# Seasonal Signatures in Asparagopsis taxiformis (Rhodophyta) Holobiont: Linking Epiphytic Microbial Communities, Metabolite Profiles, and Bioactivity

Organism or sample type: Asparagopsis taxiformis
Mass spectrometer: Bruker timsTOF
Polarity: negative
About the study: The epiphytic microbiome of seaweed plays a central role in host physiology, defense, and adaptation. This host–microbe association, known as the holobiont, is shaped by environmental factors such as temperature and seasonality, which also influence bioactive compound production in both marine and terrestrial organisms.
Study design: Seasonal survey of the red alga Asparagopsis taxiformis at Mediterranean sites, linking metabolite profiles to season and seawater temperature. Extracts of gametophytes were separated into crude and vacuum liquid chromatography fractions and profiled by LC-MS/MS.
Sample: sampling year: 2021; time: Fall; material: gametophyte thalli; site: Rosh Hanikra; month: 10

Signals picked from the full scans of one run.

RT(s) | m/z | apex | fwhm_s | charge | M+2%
635 | 609.392 | 2.2e3 | 7 | - | -
635 | 781.503 | 1.8e3 | 11 | - | -
635 | 323.296 | 1.7e3 | 13 | - | -
635 | 367.262 | 1.5e3 | 28 | - | -
635 | 554.362 | 1.1e3 | 7 | - | -
636 | 555.267 | 3.1e3 | 121 | - | -
636 | 791.496 | 3.0e3 | 9 | - | -
636 | 695.475 | 1.8e3 | 24 | - | -
636 | 725.453 | 1.7e3 | 84 | - | -
636 | 669.409 | 1.3e3 | 13 | - | -
636 | 171.139 | 1.3e3 | 22 | - | -
638 | 607.457 | 4.1e3 | 19 | 1 | -
638 | 893.445 | 3.9e3 | 7 | - | -
638 | 411.290 | 3.6e3 | 13 | - | -
638 | 328.285 | 2.9e3 | 11 | - | -
638 | 344.280 | 2.6e3 | 13 | - | -
638 | 262.821 | 1.4e3 | 9 | - | -
638 | 435.297 | 1.3e3 | 7 | - | -
640 | 734.309 | 3.2e3 | 30 | - | -
640 | 736.288 | 2.6e3 | 13 | - | -
640 | 450.852 | 2.3e3 | 7 | 2 | -
640 | 841.565 | 2.2e3 | 8 | - | -
640 | 129.056 | 1.7e3 | 21 | - | -
640 | 642.511 | 1.7e3 | 11 | - | -
640 | 487.268 | 1.6e3 | 48 | - | -
640 | 523.340 | 1.5e3 | 32 | - | -
642 | 759.617 | 3.1e3 | 66 | 1 | -
642 | 282.280 | 2.5e3 | 28 | - | -
642 | 585.360 | 2.4e3 | 77 | - | -
642 | 631.496 | 2.2e3 | 19 | - | -
642 | 991.383 | 2.1e3 | 11 | - | -
642 | 751.536 | 1.9e3 | 34 | - | -
642 | 487.365 | 1.8e3 | 32 | - | -
642 | 839.498 | 1.7e3 | 24 | - | -
642 | 853.544 | 1.6e3 | 15 | - | -
642 | 703.540 | 1.4e3 | 13 | - | -
644 | 501.416 | 3.9e3 | 65 | 1 | -
644 | 732.295 | 3.8e3 | 11 | - | -
644 | 697.507 | 3.6e3 | 13 | 1 | -
644 | 485.270 | 3.2e3 | 72 | - | -
644 | 909.390 | 3.0e3 | 11 | - | -
644 | 418.343 | 2.7e3 | 73 | - | -
644 | 363.185 | 2.4e3 | 114 | - | -
646 | 785.541 | 3.9e3 | 17 | 1 | -
646 | 612.331 | 3.5e3 | 60 | 1 | -
646 | 419.151 | 3.5e3 | 89 | - | -
646 | 771.523 | 3.2e3 | 15 | - | -
646 | 311.117 | 2.5e3 | 85 | - | -
646 | 677.505 | 2.3e3 | 47 | - | -
648 | 852.553 | 4.0e3 | 24 | - | -
648 | 656.459 | 3.8e3 | 49 | - | -
648 | 491.322 | 3.7e3 | 9 | - | -
648 | 510.263 | 2.6e3 | 120 | - | -
648 | 647.306 | 2.4e3 | 49 | - | -
648 | 746.345 | 2.4e3 | 24 | - | -
648 | 194.906 | 2.4e3 | 19 | - | -
648 | 144.965 | 2.0e3 | 119 | - | -
648 | 571.327 | 1.9e3 | 43 | - | -
648 | 555.310 | 1.8e3 | 73 | - | -
648 | 606.448 | 1.8e3 | 28 | - | -
648 | 553.311 | 1.7e3 | 50 | - | -
649 | 863.589 | 3.5e3 | 23 | 1 | -
649 | 299.045 | 2.8e3 | 107 | - | -
649 | 755.527 | 2.5e3 | 60 | 1 | -
649 | 828.537 | 2.5e3 | 11 | - | -
649 | 528.450 | 2.4e3 | 32 | - | -
649 | 121.029 | 2.3e3 | 53 | - | -
649 | 598.370 | 2.2e3 | 70 | - | -
649 | 719.215 | 2.2e3 | 13 | 3 | -
649 | 669.606 | 2.1e3 | 62 | - | -
649 | 718.896 | 1.7e3 | 11 | - | -
649 | 718.480 | 1.6e3 | 13 | - | -
649 | 732.329 | 1.6e3 | 19 | - | -
649 | 480.307 | 1.4e3 | 35 | - | -
651 | 1173.759 | 4.0e3 | 15 | 1 | -
651 | 659.295 | 3.0e3 | 21 | - | -
651 | 732.590 | 2.3e3 | 7 | - | -
651 | 696.614 | 2.2e3 | 15 | - | -
651 | 719.195 | 2.1e3 | 8 | - | -
651 | 320.998 | 2.1e3 | 7 | - | -
651 | 719.646 | 1.9e3 | 9 | - | -
651 | 718.795 | 1.8e3 | 7 | 3 | -
651 | 724.646 | 1.7e3 | 64 | - | -
651 | 343.267 | 1.7e3 | 101 | - | -
651 | 705.473 | 1.7e3 | 28 | - | -
651 | 718.659 | 1.7e3 | 7 | 2 | -
651 | 421.281 | 1.6e3 | 24 | - | -
653 | 569.328 | 3.6e3 | 42 | 1 | -
653 | 537.395 | 3.0e3 | 69 | - | -
653 | 845.635 | 2.8e3 | 47 | 1 | -
653 | 515.281 | 2.7e3 | 71 | - | -
653 | 365.218 | 2.7e3 | 60 | - | -
653 | 773.633 | 2.5e3 | 52 | 1 | -
653 | 425.185 | 2.3e3 | 47 | - | -
653 | 720.554 | 1.9e3 | 20 | - | -
653 | 174.077 | 1.8e3 | 23 | - | -
653 | 719.918 | 1.7e3 | 9 | - | -
653 | 569.282 | 1.7e3 | 48 | - | -
653 | 625.398 | 1.6e3 | 48 | - | -
653 | 446.242 | 1.6e3 | 33 | - | -
653 | 455.272 | 1.4e3 | 41 | - | -
655 | 479.305 | 4.1e3 | 64 | - | -
655 | 735.524 | 4.1e3 | 48 | 1 | -
655 | 539.326 | 3.8e3 | 70 | 1 | -
655 | 899.474 | 3.2e3 | 21 | - | -
655 | 357.319 | 3.0e3 | 53 | - | -
655 | 237.099 | 2.3e3 | 88 | - | -
655 | 765.556 | 1.8e3 | 20 | - | -
655 | 433.263 | 1.7e3 | 81 | - | -
655 | 755.425 | 1.6e3 | 29 | - | -
655 | 421.149 | 1.6e3 | 70 | - | -
655 | 779.571 | 1.3e3 | 32 | - | -
655 | 526.312 | 1.3e3 | 17 | - | -
657 | 383.353 | 3.0e3 | 18 | - | -
657 | 170.845 | 2.9e3 | 72 | - | -
657 | 328.285 | 2.4e3 | 11 | - | -
657 | 383.175 | 2.3e3 | 97 | - | -
657 | 253.093 | 2.2e3 | 81 | - | -
657 | 129.056 | 1.7e3 | 20 | - | -
657 | 196.910 | 1.5e3 | 19 | - | -
657 | 682.549 | 1.3e3 | 15 | - | -
659 | 367.162 | 2.5e3 | 74 | - | -
659 | 443.141 | 2.3e3 | 90 | - | -
659 | 645.512 | 1.9e3 | 42 | - | -
659 | 614.358 | 1.9e3 | 77 | - | -
661 | 561.438 | 3.7e3 | 56 | - | -
661 | 174.841 | 3.0e3 | 64 | - | -
661 | 731.440 | 2.5e3 | 57 | - | -
661 | 511.261 | 1.7e3 | 129 | - | -
663 | 643.276 | 3.7e3 | 21 | - | -
663 | 807.481 | 3.0e3 | 13 | - | -
663 | 591.431 | 2.3e3 | 70 | - | -
663 | 437.400 | 2.1e3 | 26 | - | -
663 | 531.373 | 1.9e3 | 77 | - | -
663 | 871.456 | 1.9e3 | 25 | - | -
663 | 691.519 | 1.8e3 | 59 | - | -
663 | 123.902 | 1.3e3 | 20 | - | -
665 | 755.566 | 3.8e3 | 28 | 1 | -
665 | 788.672 | 3.7e3 | 72 | - | -
665 | 833.677 | 2.8e3 | 90 | - | -
665 | 115.921 | 2.3e3 | 65 | - | -
665 | 621.479 | 2.3e3 | 24 | - | -
665 | 645.275 | 2.3e3 | 17 | - | -
665 | 187.877 | 2.1e3 | 37 | - | -
665 | 158.939 | 2.0e3 | 42 | - | -
666 | 403.325 | 3.7e3 | 105 | - | -
666 | 288.778 | 3.5e3 | 39 | - | -
666 | 141.017 | 2.6e3 | 56 | - | -
666 | 627.263 | 2.4e3 | 23 | - | -
666 | 805.545 | 2.2e3 | 12 | - | -
666 | 127.001 | 2.0e3 | 67 | - | -
666 | 873.456 | 1.9e3 | 22 | - | -
666 | 514.361 | 1.5e3 | 12 | - | -
666 | 654.604 | 1.3e3 | 15 | - | -
666 | 900.477 | 1.2e3 | 7 | - | -
668 | 757.466 | 4.1e3 | 7 | - | -
668 | 578.478 | 3.0e3 | 19 | - | -
668 | 581.257 | 2.7e3 | 17 | - | -
668 | 641.279 | 2.3e3 | 18 | - | -
668 | 709.491 | 2.2e3 | 49 | - | -
668 | 665.489 | 2.0e3 | 110 | - | -
668 | 877.606 | 2.0e3 | 12 | - | -
668 | 562.440 | 1.8e3 | 52 | - | -
668 | 644.280 | 1.7e3 | 12 | - | -
668 | 196.843 | 1.7e3 | 25 | - | -
668 | 761.617 | 1.3e3 | 14 | - | -
670 | 683.637 | 3.4e3 | 11 | - | -
670 | 525.310 | 3.3e3 | 122 | - | -
670 | 411.384 | 2.5e3 | 7 | - | -
670 | 919.443 | 2.5e3 | 12 | - | -
670 | 827.733 | 2.3e3 | 7 | - | -
670 | 100.926 | 2.0e3 | 14 | - | -
670 | 1043.414 | 1.9e3 | 15 | - | -
670 | 1029.397 | 1.7e3 | 6 | - | -
670 | 593.428 | 1.6e3 | 6 | - | -
670 | 595.494 | 1.6e3 | 14 | - | -
670 | 423.421 | 1.4e3 | 21 | - | -
670 | 367.358 | 1.3e3 | 20 | - | -
670 | 294.180 | 1.2e3 | 19 | - | -
671 | 449.329 | 2.3e3 | 12 | - | -
671 | 425.364 | 1.8e3 | 18 | - | -
671 | 553.482 | 1.8e3 | 6 | - | -
671 | 320.998 | 1.8e3 | 11 | - | -
672 | 807.525 | 2.9e3 | 10 | 1 | -
672 | 784.592 | 2.5e3 | 5 | - | -
672 | 749.537 | 2.0e3 | 21 | 1 | -
672 | 497.433 | 1.9e3 | 10 | - | -
674 | 799.228 | 2.2e3 | 16 | - | -
674 | 797.231 | 1.8e3 | 16 | - | -
675 | 647.489 | 2.9e3 | 12 | - | -
675 | 857.541 | 2.7e3 | 5 | - | -
675 | 712.537 | 1.5e3 | 5 | - | -
677 | 326.270 | 2.5e3 | 10 | - | -
677 | 827.506 | 2.0e3 | 17 | - | -
677 | 594.474 | 1.9e3 | 8 | - | -
677 | 666.302 | 1.4e3 | 6 | - | -
678 | 837.537 | 3.5e3 | 17 | 1 | -
678 | 496.281 | 3.3e3 | 10 | - | -
678 | 379.358 | 2.9e3 | 12 | - | -
678 | 391.021 | 2.0e3 | 9 | - | -
